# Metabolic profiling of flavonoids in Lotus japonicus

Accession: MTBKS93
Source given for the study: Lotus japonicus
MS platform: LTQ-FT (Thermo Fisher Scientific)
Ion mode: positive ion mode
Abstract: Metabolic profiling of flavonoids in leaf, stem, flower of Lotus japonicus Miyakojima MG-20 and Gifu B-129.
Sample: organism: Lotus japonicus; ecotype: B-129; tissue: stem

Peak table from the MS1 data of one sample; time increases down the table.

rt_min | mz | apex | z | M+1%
41.86 | 309.9975 | 1.8e4 | - | -
41.86 | 855.2675 | 1.3e4 | 1 | 47
41.86 | 975.5151 | 1.1e4 | 1 | 62
41.90 | 570.2391 | 2.2e4 | 1 | 23
41.91 | 959.5202 | 1.5e4 | 1 | 53
41.91 | 698.2650 | 8.8e3 | 1 | 37
41.93 | 309.9975 | 1.8e4 | - | -
41.93 | 1339.6149 | 1.6e4 | 1 | 72
41.97 | 681.1659 | 2.0e4 | 1 | 40
41.97 | 827.2905 | 9.8e3 | 1 | 61
41.98 | 990.3461 | 1.9e4 | 1 | 39
41.98 | 797.2796 | 1.6e4 | 1 | 52
41.98 | 959.3323 | 1.4e4 | 1 | 54
41.98 | 532.1594 | 1.2e4 | 2 | 58
41.98 | 1042.3526 | 9.5e3 | 1 | 65
42.00 | 249.2058 | 2.6e4 | - | -
42.02 | 271.1878 | 3.3e4 | 1 | 15
42.03 | 1049.3517 | 1.1e4 | - | -
42.06 | 412.2176 | 1.9e4 | - | -
42.06 | 985.2961 | 1.5e4 | 1 | 52
42.06 | 613.2465 | 1.2e4 | - | -
42.06 | 395.1910 | 1.0e4 | - | -
42.06 | 304.6407 | 9.9e3 | - | -
42.08 | 308.0005 | 2.0e4 | 1 | 21
42.08 | 540.6120 | 1.6e4 | - | -
42.08 | 417.1730 | 1.2e4 | - | -
42.08 | 739.1349 | 1.1e4 | - | -
42.10 | 1126.6860 | 1.3e4 | - | -
42.11 | 405.2077 | 9.4e3 | - | -
42.11 | 1020.3331 | 8.7e3 | 1 | 49
42.13 | 611.2872 | 1.0e4 | - | -
42.15 | 1338.6307 | 1.8e4 | 1 | 64
42.16 | 271.1878 | 3.3e4 | - | -
42.16 | 829.2879 | 9.6e3 | 1 | 49
42.20 | 714.2237 | 2.2e4 | 1 | 31
42.20 | 824.3329 | 1.7e4 | 1 | 34
42.20 | 719.1789 | 9.5e3 | 1 | 30
42.21 | 918.3317 | 3.0e4 | 1 | 45
42.23 | 641.2074 | 3.6e4 | 1 | 35
42.23 | 1146.3828 | 9.2e3 | 1 | 57
42.25 | 743.2520 | 9.9e3 | 1 | 57
42.25 | 532.1595 | 9.0e3 | - | -
42.26 | 494.2595 | 3.1e4 | 1 | 33
42.26 | 271.1878 | 3.0e4 | - | -
42.26 | 738.2963 | 2.5e4 | 1 | 41
42.26 | 499.2148 | 1.5e4 | 1 | 31
42.26 | 797.2801 | 1.2e4 | - | -
42.28 | 525.3033 | 1.9e4 | 1 | 35
42.30 | 665.2073 | 8.8e3 | 1 | 42
42.31 | 989.3431 | 2.8e4 | - | -
42.33 | 285.1197 | 2.3e4 | 2 | 17
42.33 | 308.0005 | 2.2e4 | - | -
42.33 | 373.8604 | 9.4e3 | 3 | 50
42.34 | 425.0925 | 2.2e4 | - | -
42.34 | 560.7791 | 2.2e4 | 2 | 53
42.34 | 615.1261 | 1.8e4 | 1 | 29
42.34 | 561.2948 | 1.3e4 | 2 | 90
42.34 | 1161.4846 | 1.2e4 | 1 | 70
42.34 | 373.8559 | 1.1e4 | 3 | 53
42.34 | 285.1174 | 1.0e4 | 2 | 29
42.34 | 479.7612 | 9.2e3 | 2 | 54
42.36 | 407.0819 | 1.4e4 | 1 | 21
42.36 | 1122.4421 | 1.3e4 | 1 | 59
42.36 | 1127.3992 | 1.1e4 | 1 | 62
42.36 | 591.1598 | 1.1e4 | - | -
42.36 | 1283.6257 | 1.0e4 | 1 | 73
42.38 | 249.2059 | 2.1e4 | - | -
42.38 | 607.1317 | 1.8e4 | 1 | 30
42.39 | 235.1803 | 2.8e4 | - | -
42.41 | 882.3387 | 1.9e4 | 1 | 39
42.43 | 899.2959 | 1.0e4 | 1 | 54
42.44 | 688.2420 | 3.5e4 | 1 | 37
42.44 | 646.7995 | 1.4e4 | 2 | 54
42.44 | 304.6406 | 8.8e3 | 2 | 36
42.44 | 441.0791 | 8.7e3 | - | -
42.46 | 984.4798 | 1.1e4 | 1 | 43
42.47 | 941.5095 | 1.5e4 | 1 | 58
42.49 | 615.3890 | 1.5e4 | 1 | 40
42.49 | 519.3163 | 1.4e4 | 1 | 28
42.49 | 593.2802 | 1.4e4 | - | -
42.49 | 1407.4747 | 1.1e4 | 1 | 88
42.49 | 608.7632 | 9.9e3 | - | -
42.51 | 600.7772 | 1.6e4 | 2 | 81
42.51 | 795.4523 | 1.5e4 | - | -
42.51 | 439.3571 | 1.4e4 | 1 | 37
42.51 | 457.3676 | 1.3e4 | - | -
42.51 | 783.4886 | 1.0e4 | 1 | 58
42.53 | 813.4628 | 3.1e4 | 1 | 46
42.54 | 542.3015 | 1.3e4 | - | -
42.56 | 764.3121 | 1.2e4 | 1 | 47
42.57 | 587.3037 | 9.1e3 | - | -
42.59 | 971.3171 | 1.7e4 | 1 | 44
42.59 | 1006.3542 | 1.4e4 | - | -
42.61 | 782.3802 | 1.3e4 | 1 | 44
42.62 | 309.9976 | 2.0e4 | - | -
42.62 | 1367.4436 | 1.9e4 | 1 | 73
42.62 | 308.0004 | 1.8e4 | - | -
42.64 | 535.1080 | 1.6e4 | 1 | 23
42.66 | 249.2058 | 2.4e4 | - | -
42.66 | 689.2791 | 2.3e4 | 1 | 34
42.66 | 525.3033 | 2.1e4 | - | -
42.66 | 333.6491 | 1.2e4 | 2 | 40
42.66 | 786.2446 | 1.0e4 | 1 | 37
42.67 | 633.7987 | 3.3e4 | 2 | 63
42.67 | 633.7878 | 1.5e4 | 2 | 75
42.69 | 486.7508 | 1.3e4 | 2 | 45
42.69 | 653.2748 | 1.1e4 | 2 | 83
42.69 | 1113.4182 | 9.9e3 | - | -
42.69 | 984.4792 | 9.2e3 | 1 | 54
42.69 | 333.6503 | 9.2e3 | 2 | 54
42.70 | 827.4421 | 2.7e4 | 1 | 40
42.70 | 453.3362 | 9.8e3 | - | -
42.72 | 271.1879 | 3.3e4 | - | -
42.72 | 455.3520 | 2.0e4 | - | -
42.72 | 471.3469 | 1.8e4 | 1 | 29
42.72 | 538.2645 | 1.4e4 | 2 | 55
42.72 | 1106.5461 | 1.3e4 | - | -
42.74 | 617.4047 | 3.3e4 | 1 | 44
42.74 | 816.9846 | 3.0e4 | - | -
42.74 | 235.1803 | 3.0e4 | - | -
42.74 | 308.0005 | 2.4e4 | - | -
42.74 | 459.2150 | 1.7e4 | - | -
42.74 | 818.9817 | 1.6e4 | - | -
42.75 | 626.8091 | 3.8e4 | 2 | 69
42.75 | 1107.5577 | 2.3e4 | 1 | 59
42.77 | 626.7984 | 1.7e4 | 2 | 72
42.77 | 1115.3799 | 1.2e4 | - | -
42.77 | 941.5095 | 1.2e4 | 1 | 71
42.78 | 309.9976 | 2.2e4 | - | -
42.78 | 1137.5672 | 1.5e4 | 1 | 53
42.78 | 635.1970 | 1.4e4 | 1 | 34
42.78 | 646.2851 | 1.1e4 | 2 | 94
42.80 | 813.4629 | 1.2e4 | 1 | 43
42.80 | 521.1652 | 1.1e4 | - | -
42.80 | 229.6111 | 9.5e3 | 2 | 34
42.80 | 975.4395 | 9.0e3 | - | -
42.82 | 617.1863 | 3.7e4 | 1 | 27
42.82 | 271.1878 | 3.6e4 | - | -
42.82 | 335.1176 | 1.9e4 | 2 | 24
42.82 | 899.3297 | 1.9e4 | 1 | 40
42.82 | 439.3571 | 1.6e4 | 1 | 28
42.82 | 1322.4330 | 1.1e4 | 1 | 76
42.82 | 229.6117 | 1.1e4 | 2 | 30
42.82 | 531.1522 | 1.1e4 | - | -
42.82 | 675.1736 | 1.0e4 | 1 | 33
42.82 | 817.9880 | 9.9e3 | - | -
42.82 | 1261.4804 | 9.8e3 | 1 | 57
42.82 | 615.3891 | 9.5e3 | - | -
42.82 | 601.4096 | 9.3e3 | - | -
42.83 | 459.2152 | 2.3e4 | 1 | 21
42.83 | 494.2510 | 1.6e4 | 1 | 19
42.83 | 599.1756 | 1.6e4 | - | -
42.83 | 859.3119 | 1.1e4 | 1 | 37
42.83 | 457.3677 | 9.2e3 | - | -
42.86 | 1265.6154 | 1.5e4 | 1 | 75
42.86 | 957.5043 | 1.5e4 | 1 | 56
42.90 | 249.2059 | 2.2e4 | 1 | 20
42.90 | 989.4944 | 2.1e4 | 1 | 62
42.90 | 379.0384 | 8.6e3 | - | -
42.91 | 665.3893 | 1.1e4 | - | -
42.93 | 1091.5620 | 3.4e4 | 1 | 54
42.93 | 489.3573 | 1.4e4 | 1 | 35
42.93 | 815.2753 | 1.1e4 | - | -
42.93 | 943.4946 | 9.5e3 | 1 | 77
42.93 | 512.1525 | 9.1e3 | - | -
42.95 | 618.8009 | 1.9e4 | 2 | 60
42.95 | 635.4151 | 9.6e3 | - | -
42.96 | 235.1803 | 3.2e4 | - | -
42.96 | 271.1878 | 3.0e4 | - | -
42.96 | 308.0006 | 2.0e4 | - | -
42.96 | 797.4678 | 2.0e4 | 1 | 51
42.96 | 443.1813 | 1.3e4 | 2 | 28
42.96 | 599.3940 | 1.2e4 | 1 | 46
42.96 | 705.2748 | 1.2e4 | - | -
42.96 | 665.2817 | 1.1e4 | - | -
42.96 | 471.7636 | 9.6e3 | 2 | 39
42.96 | 443.1850 | 9.2e3 | 2 | 38
42.98 | 609.2673 | 1.8e4 | - | -
42.98 | 1238.1214 | 1.7e4 | 1 | 35
42.98 | 929.5097 | 1.2e4 | 1 | 54
42.98 | 925.5154 | 1.1e4 | - | -
42.98 | 670.2552 | 1.0e4 | - | -
43.00 | 1256.4588 | 1.1e4 | 1 | 75
43.00 | 1221.4219 | 1.0e4 | 1 | 89
43.00 | 965.5078 | 9.9e3 | - | -
43.03 | 617.4044 | 1.6e4 | - | -
43.03 | 628.2808 | 1.2e4 | - | -
43.03 | 1043.3934 | 9.1e3 | - | -
43.04 | 1067.5026 | 1.4e4 | - | -
43.04 | 667.2969 | 1.2e4 | 1 | 41
43.06 | 975.5158 | 3.5e4 | 1 | 48
43.08 | 510.2544 | 1.3e4 | 1 | 35
43.08 | 813.4625 | 1.1e4 | 1 | 61
43.09 | 1107.5575 | 2.3e4 | 1 | 65
43.09 | 587.1004 | 1.2e4 | - | -
43.09 | 1323.3960 | 9.6e3 | - | -
43.11 | 990.3288 | 1.7e4 | - | -
43.11 | 1119.5572 | 1.7e4 | 1 | 52
43.12 | 969.3497 | 2.8e4 | 1 | 37
43.16 | 463.1232 | 1.0e4 | - | -
